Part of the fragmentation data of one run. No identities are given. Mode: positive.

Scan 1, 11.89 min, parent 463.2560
mz,intensity
110.105,12
123.124,17
162.922,13
202.921,8
209.088,10
209.115,10
221.155,7
237.151,9
259.099,10
261.219,9
265.251,8
309.086,7
318.281,10
334.200,8
343.174,10
355.229,100
356.227,47
363.092,10
367.972,11
388.309,12
394.240,21
403.329,8
405.287,8
419.295,8
422.306,8
445.358,8
446.375,8

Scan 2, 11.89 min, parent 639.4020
mz,intensity
255.235,12
283.264,100
311.294,9
639.405,11

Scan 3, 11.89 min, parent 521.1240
mz,intensity
145.099,10
147.065,23
147.079,12
149.067,19
187.971,9
207.023,27
207.044,9
209.086,12
223.065,86
223.088,16
247.221,25
266.882,8
267.011,12
281.052,100
282.058,45
283.045,76
283.059,91
285.069,9
328.966,30
343.027,15
350.220,11
381.268,9
409.246,15
410.174,15
417.039,11
417.057,10
448.497,10
496.283,9

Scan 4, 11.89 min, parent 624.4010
mz,intensity
88.072,21
89.059,56
170.122,24
177.110,21
193.125,23
226.956,36
237.162,62
252.164,24
264.162,50
269.147,30
282.197,24
328.206,25
336.196,23
339.059,22
408.422,30
447.290,39
453.137,24
477.310,22
482.833,21
487.323,75
546.378,21
558.716,23
583.705,25
624.392,100

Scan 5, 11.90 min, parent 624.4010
mz,intensity
81.038,17
131.112,25
175.134,17
192.064,18
211.111,18
235.095,28
237.158,26
261.165,27
273.224,22
283.183,23
297.185,17
320.006,17
324.735,64
354.231,17
367.729,41
383.319,17
389.266,23
496.334,22
565.091,18
572.472,26
576.484,24
584.349,50
589.391,17
590.387,100
590.852,19
607.689,17
624.394,57

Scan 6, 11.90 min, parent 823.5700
mz,intensity
228.171,1
237.153,1
395.247,1
428.205,1
467.248,1
525.202,1
541.236,1
551.836,2
575.633,1
625.387,1
629.263,1
646.826,1
664.285,1
671.436,1
679.427,1
682.487,1
701.426,1
706.296,1
737.307,1
744.789,1
749.322,1
751.535,1
767.392,1
777.007,1
783.107,1
785.154,1
807.554,1
823.573,100

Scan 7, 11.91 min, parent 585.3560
mz,intensity
81.071,29
131.105,33
134.097,47
169.047,38
211.108,41
227.130,31
284.221,32
285.188,29
295.211,54
394.306,28
398.301,31
416.266,41
450.290,31
459.794,29
465.358,31
487.335,31
487.450,28
503.116,62
507.339,31
523.369,50
523.396,49
532.374,33
533.835,100
540.367,59
545.294,38
549.328,33
567.126,29
576.333,37

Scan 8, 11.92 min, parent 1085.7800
mz,intensity
161.127,54
173.154,41
309.185,37
322.095,46
479.385,44
510.947,69
591.310,39
659.344,35
689.390,33
706.427,59
743.510,37
805.318,100
931.375,35
986.447,46
1002.078,35
1009.124,39
1021.678,44
1046.330,39
1047.901,52

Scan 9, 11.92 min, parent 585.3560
mz,intensity
89.059,28
147.116,47
169.050,22
173.154,26
183.176,23
211.107,22
256.198,22
282.047,51
283.266,22
303.107,23
310.224,27
317.169,26
372.239,23
372.868,29
372.965,22
392.160,55
395.210,22
457.743,23
479.372,26
487.450,34
499.373,23
521.587,27
523.368,70
523.389,42
541.658,23
567.394,23
568.835,33
585.358,100

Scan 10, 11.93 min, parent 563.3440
mz,intensity
128.988,34
133.101,22
151.163,100
239.184,41
285.093,23
299.191,51
308.227,48
320.171,26
323.169,23
324.802,24
367.225,63
399.362,34
400.084,23
421.229,23
425.222,24
433.287,26
441.798,71
445.116,52
447.054,38
482.282,23
494.773,36
499.223,67
502.442,26
505.355,24
518.310,29
553.786,26
553.845,25

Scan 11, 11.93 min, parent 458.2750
mz,intensity
107.087,57
109.065,49
136.091,49
146.057,49
165.044,78
190.168,68
198.858,54
201.064,59
204.959,49
217.077,57
240.139,65
249.095,54
273.141,62
311.196,89
316.153,54
317.162,54
320.137,62
332.153,59
333.164,54
343.280,68
399.378,62
401.275,54
414.139,54
416.295,100
417.188,54
417.278,100
418.194,76
418.231,70

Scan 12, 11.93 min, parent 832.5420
mz,intensity
101.075,2
131.105,3
149.133,2
222.083,2
281.056,6
355.058,4
355.077,11
356.068,4
359.043,3
430.095,5
431.072,2
441.981,2
503.371,2
504.089,2
522.543,2
558.112,2
583.197,2
593.160,4
669.896,2
683.512,2
690.143,2
736.395,2
766.378,3
786.282,2
803.475,3
817.149,2
824.967,2
832.545,100

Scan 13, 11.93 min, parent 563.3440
mz,intensity
111.117,52
139.014,59
175.136,48
265.186,46
267.062,59
267.108,61
267.158,57
267.214,57
285.183,46
305.109,59
342.172,100
347.246,43
367.277,46
423.764,50
439.812,54
440.147,100
441.798,48
441.819,98
446.491,43
482.089,67
497.296,57
516.500,54
529.549,46
532.346,74
540.000,52
546.359,67
553.846,63

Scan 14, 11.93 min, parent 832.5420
mz,intensity
95.083,2
117.084,2
207.048,2
218.186,3
220.177,5
249.106,2
267.189,3
295.103,2
356.067,7
356.079,4
386.797,3
425.224,3
429.078,3
485.312,2
517.310,2
531.428,2
535.315,2
542.398,4
543.060,3
575.193,3
579.095,2
582.372,3
709.952,2
719.919,2
771.460,2
782.144,4
829.698,2
832.537,100

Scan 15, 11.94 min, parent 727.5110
mz,intensity
210.150,68
211.154,4
228.160,16
455.314,3
555.365,11
556.370,3
682.463,100
683.467,39
727.520,64

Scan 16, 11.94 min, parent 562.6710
mz,intensity
137.137,39
227.184,36
271.136,41
281.189,25
336.065,28
389.303,100
392.254,24
404.240,50
415.346,35
427.231,30
429.344,23
440.810,28
481.292,34
522.276,27
522.331,55
529.340,55
544.449,24
548.018,62

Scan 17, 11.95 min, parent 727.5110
mz,intensity
210.149,62
211.151,4
228.160,17
455.312,5
555.365,11
682.461,100
683.465,39
727.521,65

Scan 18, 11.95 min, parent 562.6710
mz,intensity
91.055,27
184.210,33
211.107,55
247.057,30
250.155,26
257.026,29
261.134,33
267.175,29
319.285,55
335.182,26
335.222,28
369.236,30
393.793,44
465.287,27
467.156,54
482.205,29
503.323,27
506.358,29
518.434,33
523.288,52
523.371,100
535.160,52

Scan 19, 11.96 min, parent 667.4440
mz,intensity
73.030,13
99.079,16
115.077,25
117.090,23
175.139,28
176.132,17
228.166,24
249.787,15
255.159,18
283.267,45
284.275,100
291.190,15
309.273,26
309.285,45
310.282,80
389.271,27
441.305,17
503.321,26
505.324,14
541.356,16
555.374,17
563.383,18
565.347,21
586.093,16
592.889,18
621.418,20
627.418,35
644.879,13

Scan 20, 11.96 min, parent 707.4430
mz,intensity
105.079,90
117.096,79
149.137,50
155.073,55
283.175,95
296.189,55
343.228,69
364.025,71
373.271,64
404.309,52
427.220,64
469.100,100
528.939,62
549.526,98
555.917,64
558.070,60
565.493,52
579.344,52
598.973,79
610.333,95
640.141,55
675.381,95
678.450,93
678.930,67
679.377,71
684.747,98
690.696,52
695.089,57

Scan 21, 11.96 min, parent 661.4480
mz,intensity
171.115,46
173.116,45
236.147,37
244.166,51
275.201,36
297.188,100
301.179,46
313.170,44
371.046,45
387.718,32
391.213,33
430.379,42
473.246,35
503.172,38
506.338,49
509.124,35
558.942,35
564.378,47
588.859,51
589.326,36
618.388,55
620.399,38
621.389,33
625.451,37
627.418,79
627.927,57
645.043,65
648.626,51

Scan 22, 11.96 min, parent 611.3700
mz,intensity
107.962,34
147.099,26
199.181,40
200.112,25
205.107,33
211.116,100
242.106,27
255.251,35
258.151,25
280.170,36
282.286,26
283.265,48
284.271,92
295.177,27
297.179,74
312.291,37
345.223,50
367.082,34
395.138,27
449.260,33
538.463,27
548.370,31
549.818,38
559.812,33
568.412,29
583.814,42
583.878,35
584.337,47

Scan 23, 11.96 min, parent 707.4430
mz,intensity
112.090,44
187.108,38
250.256,57
255.143,40
281.179,38
396.217,38
417.288,100
439.187,60
463.192,52
511.346,41
601.309,38
611.172,48
633.823,59
635.413,65
637.411,60
661.448,38
673.492,40
676.439,38
678.427,48
678.482,56
680.431,48
680.750,54

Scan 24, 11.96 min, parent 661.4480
mz,intensity
247.255,15
280.164,13
335.184,17
411.273,11
411.823,11
416.879,31
421.025,13
430.289,14
443.254,11
489.213,11
510.322,12
553.153,12
577.216,21
577.349,85
580.989,11
601.345,14
604.526,13
612.609,15
621.356,24
627.408,11
627.429,23
627.919,21
635.039,21
653.577,13
661.439,100

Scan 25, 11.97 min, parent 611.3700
mz,intensity
129.073,36
158.086,23
173.136,20
228.785,23
229.123,32
256.243,25
269.229,22
279.173,23
283.266,84
284.270,100
302.249,32
312.303,43
353.259,52
368.198,31
432.399,39
449.946,22
469.301,41
486.437,31
488.301,19
505.168,22
537.393,19
571.380,19
575.397,42
586.372,28
592.382,36
601.334,23
605.977,57

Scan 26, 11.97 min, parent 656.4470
mz,intensity
97.064,29
98.072,31
100.117,72
101.068,28
117.092,28
121.060,33
123.121,63
131.102,42
145.104,31
153.121,28
166.089,28
169.195,40
173.136,31
183.121,60
202.162,34
210.127,58
232.165,51
239.156,30
243.232,29
257.239,28
265.238,28
275.213,100
281.195,78
301.284,83
330.331,49
385.294,29
415.256,28
621.401,48

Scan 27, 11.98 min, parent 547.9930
mz,intensity
99.080,67
99.088,82
158.121,45
199.096,45
207.095,49
212.116,100
219.100,43
241.206,55
265.135,41
266.077,78
278.194,82
361.272,61
379.096,41
399.263,45
402.250,45
426.275,86
432.268,47
445.370,47
449.399,63
488.200,45
495.361,67
506.353,92
506.391,41
506.594,57
507.276,41
508.361,57
530.444,53
534.541,76

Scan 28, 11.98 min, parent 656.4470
mz,intensity
87.083,32
89.061,59
108.086,33
111.119,35
145.104,31
145.113,83
173.117,46
175.130,84
203.180,100
215.152,55
234.177,37
294.276,29
345.118,41
345.301,30
415.263,39
441.195,61
469.350,37
543.339,37
553.026,30
574.352,31
584.410,72
589.424,35
620.580,29
625.359,45
627.417,66
627.913,91
628.438,35
648.956,49

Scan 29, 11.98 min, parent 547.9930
mz,intensity
89.028,70
100.114,61
159.122,52
251.178,64
267.067,45
289.252,43
344.093,75
361.276,50
375.307,57
376.249,45
395.285,45
405.336,43
418.237,55
418.331,45
419.274,75
435.273,64
443.441,100
462.307,48
467.781,48
486.429,45
505.355,45
506.348,95
507.245,61
507.317,43
508.288,55
531.365,43

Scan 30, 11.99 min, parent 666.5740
mz,intensity
115.076,3
117.089,3
133.085,5
185.117,4
190.990,4
200.170,3
233.183,6
260.243,3
282.288,4
283.258,46
283.268,100
284.256,5
284.288,5
309.279,86
310.285,30
311.294,8
329.194,8
356.380,8
387.239,5
389.246,7
391.342,4
553.085,3
563.371,9
563.389,8
590.380,7
614.508,8
621.436,5
654.146,4

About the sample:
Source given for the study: cover crops
Preparation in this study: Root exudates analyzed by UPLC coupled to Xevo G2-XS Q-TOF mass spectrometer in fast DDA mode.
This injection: material: root exudate
Title: CoverCrop RootExudates LCMS/MS DDA
